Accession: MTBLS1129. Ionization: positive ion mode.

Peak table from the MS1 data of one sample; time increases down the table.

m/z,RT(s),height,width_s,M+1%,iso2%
281.247,440,5.5e3,3,-,-
479.192,440,5.0e3,4,24,-
524.204,440,4.6e3,4,-,-
175.147,440,4.4e3,3,-,-
536.408,440,4.1e3,4,-,-
405.299,441,2.6e4,3,25,-
427.284,441,2.2e4,3,24,-
508.435,441,6.1e3,3,28,-
326.306,442,6.9e3,4,19,-
186.981,443,3.9e3,30,-,-
142.978,443,6.7e3,11,-,-
478.327,444,6.7e3,29,25,-
143.959,444,6.3e3,21,-,-
217.104,444,6.0e3,6,-,-
437.195,444,3.9e3,9,-,-
184.985,444,9.9e3,30,-,-
472.364,444,4.3e3,12,32,-
735.419,444,2.2e4,2,36,9
428.334,444,5.5e3,5,-,-
496.340,445,5.2e3,3,21,-
400.272,445,5.0e3,18,-,-
229.139,445,4.2e3,8,-,-
514.328,446,8.5e3,4,-,-
538.384,446,4.9e3,2,24,-
369.186,446,1.0e4,3,-,-
308.190,446,9.1e3,3,20,-
326.165,447,6.1e3,3,-,-
311.236,448,3.0e4,3,20,-
493.320,448,1.9e4,5,-,-
518.360,448,1.1e4,3,30,11
435.180,448,9.2e3,3,25,-
794.596,448,4.2e3,5,-,-
351.217,448,1.8e4,3,28,13
293.225,448,6.5e3,3,-,-
305.248,449,1.9e4,4,19,-
480.343,449,4.6e3,5,25,-
354.287,450,4.0e3,21,-,-
679.419,450,4.6e3,3,44,-
215.092,450,4.7e3,197,-,-
310.311,450,6.5e3,6,-,-
151.035,450,6.5e3,1,-,-
132.055,450,3.8e3,1,-,-
343.286,451,1.2e4,11,-,-
149.081,451,4.4e3,31,-,-
256.263,451,1.8e4,4,-,-
229.139,451,4.2e3,10,-,-
427.284,451,1.1e4,1,-,-
403.281,452,6.8e3,3,26,-
381.299,452,9.2e3,3,-,-
352.177,452,3.1e4,3,20,36
311.150,452,2.8e4,3,19,38
334.203,452,1.3e4,3,20,-
238.222,452,1.1e4,3,-,-
318.227,452,9.7e3,3,32,16
255.232,452,9.1e3,3,-,-
378.297,452,4.5e3,9,-,-
336.236,452,4.1e3,3,-,-
219.210,453,2.4e4,3,15,-
293.178,453,1.0e4,3,14,-
133.063,453,4.1e3,80,-,-
307.128,453,2.6e4,2,16,11
719.910,454,1.8e4,2,-,-
455.180,454,4.9e3,3,-,-
720.048,454,4.2e3,1,-,-
741.405,454,2.2e4,3,-,-
583.324,455,6.7e3,10,-,-
733.380,455,3.5e4,2,39,-
669.418,455,2.2e4,4,34,9
259.170,455,1.5e4,3,15,-
407.256,455,9.5e3,8,22,-
623.316,455,7.9e3,14,28,-
717.683,455,7.4e3,2,-,-
506.494,455,6.2e3,25,36,-
354.336,455,6.2e3,5,-,-
115.054,455,5.1e3,3,-,-
358.166,455,4.6e3,4,-,-
700.523,455,3.9e3,4,-,-
346.274,455,3.9e3,3,-,-
850.552,455,3.7e4,3,36,8
327.216,455,3.4e4,3,29,14
235.169,455,2.5e4,3,17,-
687.389,455,1.9e4,3,38,40
118.065,455,1.9e4,155,-,-
484.436,455,1.7e4,2,28,-
778.538,455,1.3e4,3,35,-
411.181,455,1.1e4,5,22,-
796.606,455,8.2e3,5,-,-
876.570,455,7.8e3,3,38,25
245.224,455,7.7e3,2,18,-
675.434,455,7.6e3,3,42,-
417.199,455,7.6e3,4,21,-
725.831,455,6.6e3,2,-,-
203.179,455,6.1e3,3,-,-
128.061,455,6.1e3,3,-,-
755.374,455,5.9e3,3,40,55
223.167,455,5.9e3,3,-,-
131.084,455,5.5e3,3,-,-
177.162,455,5.4e3,3,-,-
249.185,455,5.3e3,3,-,-
743.532,455,5.2e3,3,-,-
135.116,455,4.8e3,4,-,-
783.074,455,4.7e3,2,-,-
565.312,455,4.4e3,14,28,-
606.556,455,4.4e3,25,-,-
703.848,455,4.2e3,3,-,-
209.152,455,4.2e3,3,-,-
191.179,455,3.9e3,3,-,-
121.100,455,3.9e3,3,-,-
171.116,455,3.9e3,3,-,-
270.279,456,3.7e4,3,16,-
759.571,456,3.0e4,48,-,-
760.866,456,2.2e4,6,-,-
510.452,456,1.8e4,3,30,-
813.684,456,1.4e4,11,45,17
207.136,456,1.1e4,4,-,-
359.165,456,8.1e3,4,20,-
752.527,456,8.0e3,4,-,-
217.158,456,6.8e3,2,-,-
469.232,456,5.2e3,3,-,-
848.542,456,4.9e3,3,38,-
740.555,456,4.8e3,3,-,-
793.547,456,4.7e3,4,-,-
763.608,456,4.2e3,42,-,-
480.343,456,9.9e3,3,22,-
752.535,456,7.6e3,3,-,-
715.393,457,9.9e3,2,41,-
425.287,457,8.4e3,3,-,-
633.522,458,3.9e3,6,43,-
752.516,458,4.9e3,2,-,-
387.182,459,2.9e4,3,20,31
369.208,459,2.3e4,3,-,-
354.335,459,2.2e4,4,21,-
336.325,459,1.1e4,4,-,-
370.218,459,5.2e3,3,-,-
395.364,459,4.4e3,3,31,-
353.234,459,4.2e3,1,-,-
375.227,460,3.1e4,3,-,-
443.216,460,4.9e3,3,-,-
182.962,461,4.1e3,95,-,-
184.072,461,1.5e4,54,-,-
605.550,461,1.3e4,22,34,-
360.221,461,1.2e4,3,-,-
603.535,461,1.2e4,20,34,-
343.286,461,1.1e4,9,44,-
577.519,461,1.1e4,6,39,-
824.553,461,1.1e4,4,28,-
789.621,461,9.3e3,37,-,-
303.217,461,7.3e3,3,31,-
750.540,461,7.1e3,3,41,-
221.227,461,6.2e3,3,-,-
259.239,461,5.2e3,3,-,-
749.510,461,5.0e3,4,-,-
689.403,461,4.9e3,4,38,31
792.581,461,4.7e3,4,-,-
334.166,461,4.6e3,4,-,-
835.663,461,3.4e4,3,43,16
746.601,461,3.4e4,37,41,9
794.598,461,3.3e4,3,32,44
834.596,461,2.9e4,3,-,-
783.074,461,2.7e4,3,-,-
725.830,461,2.7e4,3,7,23
766.574,461,2.5e4,3,39,-
666.482,461,1.7e4,3,32,-
741.536,461,1.5e4,3,-,-
627.535,461,1.5e4,27,38,27
639.390,461,1.3e4,3,34,48
344.242,461,1.3e4,3,34,17
790.563,461,1.2e4,4,36,-
175.146,461,1.2e4,3,-,-
830.565,461,1.2e4,3,28,-
740.555,461,1.1e4,3,-,-
189.164,461,1.0e4,3,-,-
161.132,461,1.0e4,3,-,-
816.585,461,9.3e3,3,35,-
772.616,461,8.5e3,39,34,47
341.159,461,7.9e3,5,-,-
495.246,461,7.8e3,3,22,-
147.116,461,7.7e3,3,-,-
744.570,461,7.5e3,3,-,-
668.500,461,7.4e3,3,-,-
163.147,461,7.0e3,3,-,-
207.173,461,6.9e3,3,-,-
179.142,461,6.6e3,3,-,-
133.100,461,6.4e3,3,-,-
822.527,461,6.3e3,4,38,-
601.520,461,5.8e3,10,37,-
575.503,461,5.4e3,24,-,-
259.242,461,5.3e3,3,-,-
543.479,461,5.2e3,2,42,-
700.529,461,4.7e3,19,44,-
701.360,461,4.4e3,3,41,-
735.587,461,4.4e3,11,-,-
105.069,461,4.3e3,3,-,-
165.125,461,4.2e3,3,-,-
91.053,461,4.0e3,3,-,-
778.537,462,3.2e4,3,37,-
723.495,462,2.8e4,3,-,-
707.376,462,1.8e4,3,37,38
742.551,462,1.5e4,3,59,-
752.527,462,1.5e4,4,31,-
